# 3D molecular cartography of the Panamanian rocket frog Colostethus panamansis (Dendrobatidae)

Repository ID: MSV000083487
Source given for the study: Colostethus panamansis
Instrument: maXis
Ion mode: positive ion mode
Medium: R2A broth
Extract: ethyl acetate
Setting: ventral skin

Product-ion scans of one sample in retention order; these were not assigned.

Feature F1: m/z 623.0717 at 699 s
# M/Z, INTENSITY
204.978, 42
269.937, 47
274.934, 39
287.949, 51
289.943, 83
290.926, 45
291.937, 46
331.953, 117
351.958, 124
353.954, 62
393.968, 247
395.966, 42
413.979, 174
415.974, 125
455.985, 205
457.978, 56
475.995, 202
477.988, 305
478.983, 46
540.006, 999
541.008, 119
558.017, 312
559.022, 38

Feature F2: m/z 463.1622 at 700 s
# M/Z, INTENSITY
139.054, 48
167.062, 75
169.035, 68
204.036, 65
205.131, 43
207.029, 181
209.016, 63
211.033, 66
212.036, 51
214.176, 46
223.061, 250
223.132, 57
224.075, 136
225.044, 631
225.231, 70
226.037, 85
227.024, 326
227.084, 46
228.022, 143
229.024, 63
243.065, 64
252.127, 68
253.187, 51
267.003, 63
281.061, 70
283.027, 86
285.008, 83
294.806, 50
297.087, 85
299.062, 999
299.184, 43
300.061, 246
301.060, 136
355.063, 111
359.029, 44
420.203, 63

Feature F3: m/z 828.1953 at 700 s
# M/Z, INTENSITY
103.076, 332
128.072, 295
141.052, 368
155.058, 293
169.076, 279
172.052, 368
173.089, 262
185.076, 523
201.071, 259
201.098, 264
202.086, 636
213.110, 464
217.135, 245
227.138, 256
232.093, 695
232.133, 259
233.115, 245
258.975, 256
273.122, 419
273.145, 459
290.141, 262
301.118, 298
313.170, 259
330.188, 999
331.210, 267
410.209, 273
413.091, 267
485.296, 248
503.331, 250
554.012, 830
555.006, 631
632.253, 295
655.510, 425
747.366, 281
760.331, 253
825.571, 439

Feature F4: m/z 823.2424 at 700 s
# M/Z, INTENSITY
103.073, 208
147.102, 84
169.097, 44
185.032, 44
195.110, 47
204.099, 42
209.116, 50
255.163, 48
270.140, 53
292.151, 50
299.063, 58
335.197, 57
348.196, 51
367.165, 51
378.181, 42
423.322, 46
425.253, 45
427.230, 50
427.357, 42
430.249, 49
447.095, 51
465.162, 52
472.408, 42
481.171, 46
489.355, 43
525.009, 49
546.328, 45
552.474, 50
554.011, 999
555.013, 364
557.016, 130
598.042, 43
757.333, 42
775.430, 43
820.410, 63
821.427, 101

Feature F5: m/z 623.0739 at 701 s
# M/Z, INTENSITY
125.992, 43
245.935, 53
267.941, 44
269.934, 42
287.948, 43
289.944, 77
309.951, 64
329.959, 44
331.956, 130
333.949, 59
336.941, 40
351.958, 110
353.957, 52
373.961, 92
391.974, 46
393.970, 234
395.963, 51
413.977, 117
415.972, 151
455.988, 186
457.981, 83
475.991, 266
477.989, 443
478.984, 49
540.006, 999
541.011, 180
558.017, 340
602.023, 41

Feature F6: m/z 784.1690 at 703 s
# M/Z, INTENSITY
123.077, 511
135.039, 521
139.071, 530
149.960, 540
155.079, 564
156.074, 803
169.084, 999
175.129, 430
184.069, 411
185.075, 621
186.081, 397
198.908, 420
212.100, 559
213.055, 459
229.106, 702
270.926, 430
279.066, 449
282.218, 411
283.167, 554
286.159, 856
315.177, 420
327.131, 463
391.311, 473
412.282, 454
423.197, 406
426.238, 478
441.117, 416
444.030, 516
451.283, 473
528.225, 444
554.010, 860
574.128, 420
672.110, 483
699.451, 454
781.377, 645
782.524, 406

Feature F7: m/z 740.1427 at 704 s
# M/Z, INTENSITY
125.053, 245
133.085, 75
138.087, 90
141.053, 115
172.065, 89
185.078, 315
200.108, 107
201.037, 80
202.077, 166
207.104, 97
215.090, 170
242.136, 999
243.139, 182
245.080, 77
258.027, 80
266.038, 77
266.960, 76
269.112, 79
279.124, 102
298.068, 92
319.093, 92
338.110, 75
339.138, 81
379.216, 78
437.063, 81
444.121, 104
469.284, 120
511.157, 95
554.013, 129
555.006, 100
556.032, 89
573.365, 79
579.208, 81
658.783, 95
737.343, 95
738.472, 81

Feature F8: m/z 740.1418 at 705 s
# M/Z, INTENSITY
137.063, 160
141.050, 515
155.067, 335
165.097, 157
184.144, 259
185.073, 418
195.105, 189
202.093, 335
203.087, 158
233.118, 317
242.135, 999
256.160, 221
267.098, 153
277.217, 173
285.039, 153
290.976, 158
293.100, 207
297.060, 157
299.060, 248
303.187, 148
317.155, 153
323.143, 202
324.091, 184
324.118, 173
386.955, 148
396.125, 207
397.132, 203
433.332, 164
441.339, 157
452.286, 176
456.352, 148
531.118, 162
555.014, 191
558.207, 216
737.442, 203
738.502, 209

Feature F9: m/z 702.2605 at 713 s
# M/Z, INTENSITY
109.063, 56
111.089, 59
133.085, 102
167.055, 200
177.109, 75
215.125, 65
223.063, 487
224.071, 79
225.043, 185
227.026, 61
267.003, 94
268.989, 87
281.050, 122
285.006, 216
287.007, 57
297.083, 122
298.088, 56
299.064, 761
300.060, 72
301.061, 58
303.021, 86
341.021, 152
343.017, 75
355.069, 999
356.071, 352
357.071, 154
359.026, 649
360.029, 74
361.030, 89
371.097, 317
372.100, 63
373.088, 127
429.086, 138
430.095, 115
445.117, 113
700.480, 56

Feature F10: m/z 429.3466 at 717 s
# M/Z, INTENSITY
103.124, 309
119.086, 392
120.064, 366
121.099, 309
134.022, 354
155.108, 305
177.067, 460
188.039, 370
189.018, 626
199.125, 321
229.051, 535
240.232, 343
241.979, 328
243.140, 366
250.110, 347
252.158, 309
257.190, 381
259.090, 362
261.253, 302
265.138, 324
268.104, 305
283.160, 332
284.038, 305
285.183, 629
301.198, 321
303.148, 426
321.205, 328
321.267, 309
343.224, 305
349.090, 362
366.178, 321
383.245, 449
387.206, 313
412.070, 430
427.239, 637
427.330, 999

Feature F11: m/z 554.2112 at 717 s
# M/Z, INTENSITY
120.908, 101
167.054, 77
223.064, 597
224.067, 79
225.045, 403
226.043, 107
237.939, 93
250.987, 72
251.046, 112
268.989, 91
279.926, 91
280.936, 92
281.048, 121
281.936, 120
282.951, 72
283.055, 90
283.945, 151
284.941, 78
285.012, 430
286.011, 112
287.003, 180
299.060, 999
300.061, 377
301.055, 227
303.017, 143
313.208, 80
355.068, 521
356.071, 242
357.071, 209
371.108, 215
372.106, 167
508.194, 85
510.192, 82
551.635, 413
552.185, 149
552.631, 84

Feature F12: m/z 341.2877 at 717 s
# M/Z, INTENSITY
96.974, 432
97.095, 518
105.070, 999
128.070, 459
135.078, 610
139.074, 464
141.100, 459
151.077, 540
155.087, 432
156.075, 562
163.144, 416
177.165, 562
182.119, 362
186.102, 389
188.117, 497
193.084, 535
194.036, 367
207.138, 432
209.072, 492
211.106, 670
215.117, 486
230.020, 448
234.147, 373
237.166, 421
238.105, 567
248.161, 508
250.111, 367
263.100, 367
275.134, 438
294.164, 924
295.184, 383
296.111, 508
327.114, 529
339.121, 362

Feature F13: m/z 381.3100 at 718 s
# M/Z, INTENSITY
98.026, 104
123.080, 107
126.092, 301
137.058, 121
142.121, 149
155.102, 94
158.985, 89
172.108, 90
176.086, 106
177.084, 118
178.094, 184
188.090, 92
193.128, 96
206.119, 190
225.098, 99
225.161, 189
233.074, 92
234.112, 505
235.109, 91
236.128, 176
251.138, 93
263.173, 136
265.188, 121
274.164, 105
279.088, 102
279.179, 214
282.207, 105
291.169, 921
292.183, 254
293.178, 90
294.177, 89
308.195, 158
322.211, 110
336.229, 999
337.236, 252
379.188, 112

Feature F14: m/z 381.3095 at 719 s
# M/Z, INTENSITY
99.055, 90
112.076, 384
126.088, 111
156.062, 79
176.075, 182
178.088, 198
178.124, 121
180.065, 102
180.102, 254
182.119, 98
195.029, 82
197.076, 83
211.091, 84
225.160, 240
232.081, 146
233.151, 79
234.016, 86
234.116, 257
236.128, 216
249.104, 107
263.106, 89
263.145, 175
264.179, 92
273.166, 92
279.164, 216
291.170, 866
293.187, 229
294.223, 84
307.202, 141
333.236, 105
335.257, 86
336.231, 999
337.231, 110
352.246, 81
363.283, 87
379.225, 85

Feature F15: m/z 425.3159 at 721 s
# M/Z, INTENSITY
108.086, 384
123.078, 556
133.102, 412
133.154, 398
137.007, 656
143.082, 421
149.025, 552
150.089, 439
155.019, 497
163.070, 421
163.111, 470
167.108, 470
171.015, 683
172.015, 326
172.136, 375
181.132, 448
195.126, 538
198.048, 380
223.089, 868
237.104, 434
246.118, 362
252.132, 489
270.163, 489
281.143, 312
295.156, 353
298.172, 448
312.093, 326
333.126, 999
340.226, 384
350.287, 371
377.330, 448
379.254, 412
382.248, 502
423.133, 357
423.190, 764
423.271, 570

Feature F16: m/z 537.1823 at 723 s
# M/Z, INTENSITY
206.099, 50
211.044, 51
223.066, 139
225.044, 144
226.046, 65
241.071, 47
241.119, 50
255.080, 49
266.998, 51
281.051, 66
281.302, 61
282.280, 999
283.036, 77
283.287, 144
284.981, 46
285.012, 235
299.063, 230
299.307, 275
300.030, 49
300.311, 58
301.053, 48
303.010, 73
303.058, 58
313.946, 53
355.070, 283
356.069, 78
357.074, 46
359.033, 100
366.066, 48
387.193, 64
407.127, 57
408.268, 54
415.041, 56
461.272, 150
533.404, 51
535.437, 52

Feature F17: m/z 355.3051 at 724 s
# M/Z, INTENSITY
97.064, 582
97.101, 556
133.105, 363
143.086, 476
148.085, 598
153.130, 534
162.051, 518
166.085, 369
168.101, 999
169.049, 406
175.087, 518
190.127, 411
194.093, 401
203.035, 374
209.055, 572
222.163, 396
223.094, 411
224.122, 556
228.819, 390
245.231, 369
249.218, 556
252.081, 411
256.115, 476
273.155, 438
275.056, 358
290.211, 396
295.206, 427
308.179, 411
311.181, 396
312.176, 865
313.100, 540
353.298, 454

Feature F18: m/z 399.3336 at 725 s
# M/Z, INTENSITY
132.980, 185
133.063, 187
135.083, 243
137.095, 159
139.110, 168
142.938, 138
151.087, 142
152.987, 145
153.051, 138
153.873, 168
166.083, 226
169.069, 147
179.138, 147
189.168, 129
190.085, 201
196.093, 171
197.028, 143
209.002, 163
212.112, 145
216.064, 171
225.099, 196
229.004, 159
234.113, 166
257.098, 142
265.190, 231
286.151, 135
291.177, 577
295.201, 143
305.278, 164
327.147, 164
334.145, 175
336.231, 999
337.242, 145
354.207, 131
364.329, 138
397.166, 173

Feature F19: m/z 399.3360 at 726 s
# M/Z, INTENSITY
95.082, 179
100.077, 284
121.060, 211
132.987, 365
133.981, 232
137.053, 201
137.131, 169
138.096, 186
142.085, 209
145.077, 184
153.051, 189
179.068, 189
179.094, 184
185.069, 385
194.074, 224
209.077, 244
234.114, 405
243.148, 209
255.176, 229
258.115, 171
271.116, 176
276.095, 181
279.138, 226
284.144, 176
285.090, 191
291.173, 516
311.307, 211
324.100, 327
336.232, 999
337.245, 345
338.078, 214
338.248, 179
341.038, 179
365.220, 259
397.287, 249
397.324, 224

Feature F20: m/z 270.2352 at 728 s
# M/Z, INTENSITY
96.043, 78
98.046, 77
98.059, 102
100.080, 78
112.072, 70
121.078, 87
123.100, 57
126.093, 78
136.059, 91
138.053, 81
140.110, 224
148.084, 149
167.036, 73
167.071, 149
167.117, 434
168.102, 498
169.083, 179
173.095, 67
180.102, 90
181.062, 70
182.073, 73
184.113, 73
195.091, 73
207.148, 241
208.157, 153
210.111, 134
224.091, 227
224.124, 105
224.211, 93
225.160, 999
226.099, 143
226.143, 181
226.167, 313
227.114, 56
230.140, 87
232.071, 93

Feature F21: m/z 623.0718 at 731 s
# M/Z, INTENSITY
247.938, 42
267.940, 48
287.948, 44
289.941, 78
290.927, 44
309.947, 36
331.952, 89
351.959, 76
353.955, 49
373.967, 52
391.973, 52
393.973, 256
395.965, 39
413.980, 123
415.975, 108
455.989, 157
457.988, 61
475.993, 187
477.991, 318
478.995, 48
540.007, 999
541.010, 111
558.016, 329
602.025, 47
620.446, 46

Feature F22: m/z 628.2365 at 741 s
# M/Z, INTENSITY
103.025, 89
149.041, 74
150.046, 106
151.111, 68
152.150, 83
167.058, 202
169.036, 77
223.064, 613
224.060, 170
225.044, 245
226.046, 126
227.042, 128
267.000, 164
268.983, 90
281.052, 167
285.010, 577
286.009, 88
287.006, 91
288.022, 73
299.059, 571
300.056, 75
301.058, 164
303.014, 109
304.025, 161
319.224, 72
355.074, 999
356.069, 414
357.071, 182
359.028, 268
360.032, 161
371.103, 441
372.092, 95
373.084, 149
429.081, 106
613.067, 82
625.341, 71

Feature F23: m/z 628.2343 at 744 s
# M/Z, INTENSITY
149.043, 117
167.058, 65
207.041, 51
223.062, 603
224.067, 104
225.043, 467
226.042, 66
227.043, 47
239.101, 43
267.004, 120
268.973, 53
281.050, 130
285.012, 379
286.010, 76
287.006, 54
299.063, 480
300.062, 115
301.063, 69
303.015, 67
341.016, 45
342.005, 47
355.071, 999
356.072, 538
357.069, 242
359.028, 190
360.023, 122
361.030, 63
371.101, 247
372.100, 63
373.085, 126
374.076, 81
429.093, 118
430.094, 48
625.032, 64
625.379, 47
626.310, 59

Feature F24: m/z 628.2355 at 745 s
# M/Z, INTENSITY
149.047, 47
167.057, 118
168.055, 28
207.032, 60
223.065, 547
224.065, 146
225.044, 423
226.045, 86
227.021, 40
266.999, 77
268.983, 72
281.050, 128
285.011, 417
286.009, 104
287.005, 38
297.081, 32
299.063, 512
300.064, 151
301.061, 74
303.021, 79
304.032, 31
341.022, 45
355.071, 999
356.069, 291
357.071, 200
358.062, 37
359.030, 309
360.027, 58
361.029, 46
371.101, 231
372.099, 78
373.081, 128
374.087, 36
429.089, 113
430.084, 36
431.085, 30

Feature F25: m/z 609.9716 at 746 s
# M/Z, INTENSITY
115.073, 336
117.089, 658
135.105, 150
158.123, 228
173.019, 172
175.135, 454
211.080, 161
214.070, 176
215.156, 150
233.176, 443
234.187, 191
239.096, 231
249.030, 155
249.106, 161
267.997, 167
282.155, 150
285.013, 156
291.227, 161
292.208, 199
299.060, 159
326.315, 152
328.143, 225
341.311, 153
355.070, 999
356.077, 445
357.072, 272
359.029, 158
369.146, 153
371.095, 210
371.239, 155
372.100, 188
373.090, 213
390.255, 152
505.338, 153
607.304, 194
607.370, 164

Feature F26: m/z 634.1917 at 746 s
# M/Z, INTENSITY
167.049, 138
211.093, 108
223.066, 358
224.065, 434
225.055, 309
226.062, 275
227.037, 177
228.041, 133
268.982, 186
270.972, 146
285.010, 335
286.021, 190
287.009, 295
291.228, 137
299.062, 540
300.059, 353
301.058, 501
302.049, 338
303.058, 134
305.021, 207
342.023, 107
355.075, 411
356.075, 527
357.069, 999
358.069, 876
359.070, 768
360.037, 215
360.074, 138
361.024, 156
362.038, 250
373.111, 202
374.081, 201
374.100, 230
375.070, 182
377.089, 106
432.092, 113

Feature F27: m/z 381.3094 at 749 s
# M/Z, INTENSITY
112.075, 274
126.090, 419
127.100, 105
139.072, 122
149.024, 120
149.061, 117
157.135, 247
167.071, 120
175.134, 125
177.087, 105
178.063, 111
178.085, 205
178.123, 103
180.101, 439
205.141, 129
208.124, 119
225.157, 386
234.114, 428
235.102, 117
236.126, 165
237.112, 258
261.172, 119
263.137, 237
266.097, 122
279.178, 128
291.171, 568
292.146, 119
292.176, 268
293.180, 178
322.213, 132
335.188, 124
335.209, 194
336.230, 999
337.232, 320
343.218, 136
379.215, 105

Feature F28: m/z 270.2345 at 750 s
# M/Z, INTENSITY
97.064, 55
98.059, 148
120.078, 40
122.064, 41
126.090, 75
137.081, 50
139.099, 67
140.108, 166
141.085, 41
142.086, 51
144.984, 45
149.075, 56
155.090, 44
155.108, 48
160.076, 61
163.087, 61
165.076, 52
167.116, 66
168.101, 432
169.082, 47
170.120, 50
180.114, 40
183.072, 45
184.086, 40
196.101, 57
198.125, 41
207.151, 239
208.149, 53
215.125, 50
224.128, 140
224.914, 41
225.124, 54
225.159, 999
226.148, 302
227.152, 46
252.146, 47

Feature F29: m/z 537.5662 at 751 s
# M/Z, INTENSITY
132.982, 59
133.085, 73
150.095, 66
163.106, 52
181.127, 67
203.061, 58
231.069, 57
241.220, 54
259.163, 55
281.295, 305
282.280, 999
283.286, 322
284.236, 50
284.297, 108
285.180, 51
299.299, 255
300.319, 56
308.044, 54
310.345, 52
314.099, 60
319.230, 59
324.216, 50
330.014, 56
331.179, 50
359.204, 50
367.245, 56
405.146, 94
405.238, 51
422.184, 59
461.282, 99
476.232, 54
481.100, 56
485.302, 53
492.343, 65
521.446, 69
535.235, 116

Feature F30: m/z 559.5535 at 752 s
# M/Z, INTENSITY
102.083, 460
115.072, 374
133.973, 312
135.114, 312
137.057, 362
164.922, 358
179.102, 382
197.060, 395
210.020, 358
215.092, 325
230.982, 411
247.025, 452
253.167, 345
270.028, 370
272.061, 457
285.014, 489
308.277, 317
311.014, 341
311.169, 382
321.170, 642
325.145, 337
335.061, 448
361.265, 390
368.073, 366
371.166, 485
417.354, 370
424.175, 333
430.107, 333
439.216, 329
503.199, 337
513.391, 539
517.259, 378
524.418, 317
557.405, 999
557.461, 448
557.545, 349

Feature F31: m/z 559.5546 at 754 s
# M/Z, INTENSITY
123.038, 999
123.082, 643
131.006, 488
134.104, 431
147.111, 425
148.052, 603
149.131, 609
153.096, 482
181.037, 477
189.012, 459
207.107, 517
214.017, 477
229.083, 505
237.103, 408
258.949, 540
263.112, 528
264.971, 505
279.112, 408
285.170, 477
291.049, 661
297.120, 545
307.066, 454
317.203, 505
318.213, 471
327.232, 436
335.255, 488
349.159, 477
357.147, 413
367.031, 454
375.139, 505
380.187, 471
414.914, 413
419.167, 413
497.180, 511
502.027, 500
557.374, 786

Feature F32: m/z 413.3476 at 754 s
# M/Z, INTENSITY
137.062, 721
142.960, 801
147.079, 595
157.132, 582
163.048, 470
168.076, 576
173.077, 549
179.116, 761
181.091, 523
182.091, 695
190.010, 457
197.089, 503
209.081, 489
209.159, 536
252.135, 496
255.145, 523
270.044, 470
278.121, 814
279.080, 470
288.130, 489
289.025, 443
291.163, 721
293.044, 768
294.066, 708
299.296, 549
317.032, 457
323.202, 602
343.231, 496
351.057, 675
352.217, 549
353.147, 556
357.167, 476
369.206, 708
377.075, 741
411.199, 748
411.293, 999

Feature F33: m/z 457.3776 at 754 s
# M/Z, INTENSITY
98.096, 703
109.078, 865
111.048, 654
121.066, 661
132.989, 513
135.082, 689
181.081, 851
183.058, 675
185.047, 626
191.082, 738
193.200, 492
195.109, 535
197.087, 577
202.014, 738
208.063, 548
233.131, 506
234.045, 696
236.102, 619
251.034, 570
251.078, 872
253.186, 556
269.111, 556
291.100, 548
299.207, 703
312.195, 760
349.053, 654
349.087, 541
354.121, 612
396.251, 999
397.093, 591
403.240, 584
415.016, 541
424.192, 654
438.142, 506
439.072, 492
455.267, 535

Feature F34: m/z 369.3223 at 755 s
# M/Z, INTENSITY
123.116, 533
132.954, 472
135.114, 478
139.078, 558
151.097, 447
165.048, 435
175.146, 460
181.090, 552
182.052, 582
184.042, 466
185.067, 546
191.122, 552
193.082, 631
197.114, 638
218.072, 441
225.042, 502
228.997, 601
237.108, 429
256.020, 539
259.146, 490
277.074, 735
295.108, 490
308.115, 546
310.181, 423
323.227, 527
324.077, 999
326.162, 472
335.188, 490
337.166, 478
367.158, 429

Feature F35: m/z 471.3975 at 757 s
# M/Z, INTENSITY
123.046, 239
132.098, 249
147.111, 297
156.097, 230
161.088, 275
165.026, 291
190.146, 278
193.079, 284
195.113, 223
197.081, 217
206.090, 223
209.087, 301
226.146, 304
229.152, 381
267.136, 249
270.979, 265
280.162, 314
283.085, 243
299.148, 268
320.079, 217
321.091, 284
321.322, 236
321.869, 230
335.213, 304
345.144, 246
412.166, 223
414.127, 314
435.296, 239
456.737, 294
469.202, 999
469.293, 333
469.355, 246
469.400, 304

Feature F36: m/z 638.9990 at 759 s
# M/Z, INTENSITY
117.090, 711
123.043, 254
175.136, 999
179.062, 222
216.174, 251
233.174, 539
237.031, 214
237.125, 286
245.230, 240
255.162, 224
267.112, 227
271.714, 243
278.173, 256
279.143, 312
290.123, 230
291.212, 438
295.084, 248
309.236, 286
315.183, 227
316.023, 214
318.052, 224
323.138, 227
337.119, 291
353.213, 289
357.282, 246
417.237, 230
427.298, 243
441.121, 238
455.206, 232
463.305, 243
475.294, 230
505.350, 262
544.338, 270
603.390, 366
636.392, 270
637.297, 219

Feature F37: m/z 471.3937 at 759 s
# M/Z, INTENSITY
109.072, 782
130.075, 462
144.095, 485
151.041, 502
163.057, 417
174.091, 491
177.000, 388
183.091, 554
183.114, 422
197.055, 388
200.958, 428
202.109, 422
204.984, 468
209.073, 497
212.099, 411
213.080, 457
223.127, 582
265.104, 394
268.050, 497
269.143, 474
279.105, 422
309.081, 382
315.147, 536
322.217, 388
345.086, 485
387.186, 422
396.206, 405
425.344, 405
427.257, 394
452.873, 428
453.338, 485
457.191, 405
469.189, 582
469.217, 999
469.335, 531
469.367, 422

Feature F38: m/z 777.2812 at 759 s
# M/Z, INTENSITY
123.080, 69
167.056, 149
168.061, 71
221.087, 56
223.063, 241
224.064, 62
225.041, 91
239.095, 83
268.976, 66
285.013, 219
286.006, 55
287.006, 59
297.084, 97
299.063, 549
300.064, 153
301.057, 86
302.059, 57
303.021, 94
341.016, 64
344.974, 79
355.070, 999
356.069, 322
357.068, 265
358.077, 62
359.029, 433
360.025, 134
361.029, 168
371.104, 298
372.101, 153
373.089, 146
429.089, 312
429.212, 55
430.085, 112
431.084, 65
446.125, 58
503.107, 56

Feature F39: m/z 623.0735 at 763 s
# M/Z, INTENSITY
125.989, 113
191.957, 40
207.954, 56
245.939, 65
268.990, 39
269.932, 38
285.957, 41
289.933, 79
290.925, 44
291.941, 70
292.923, 45
310.995, 38
329.958, 106
331.950, 140
332.937, 50
333.964, 60
349.969, 43
351.962, 66
352.971, 43
353.949, 54
371.973, 40
393.976, 142
395.972, 73
413.980, 177
415.976, 122
455.984, 267
456.992, 67
475.998, 301
477.989, 425
520.000, 46
540.006, 999
541.006, 147
558.019, 351
559.036, 49
621.404, 79

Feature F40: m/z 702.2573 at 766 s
# M/Z, INTENSITY
131.004, 152
149.040, 123
151.042, 86
157.120, 111
167.046, 136
223.063, 216
224.075, 84
225.043, 265
226.044, 128
245.083, 83
281.051, 105
285.013, 191
287.006, 103
296.011, 81
297.078, 168
299.068, 448
300.068, 106
303.015, 151
321.238, 118
340.999, 87
355.025, 82
355.070, 999
356.069, 210
357.072, 120
359.032, 295
361.011, 108
362.029, 89
363.269, 79
371.104, 208
373.082, 189
429.094, 122
430.081, 84
445.117, 115
587.536, 99
606.131, 89
669.439, 95
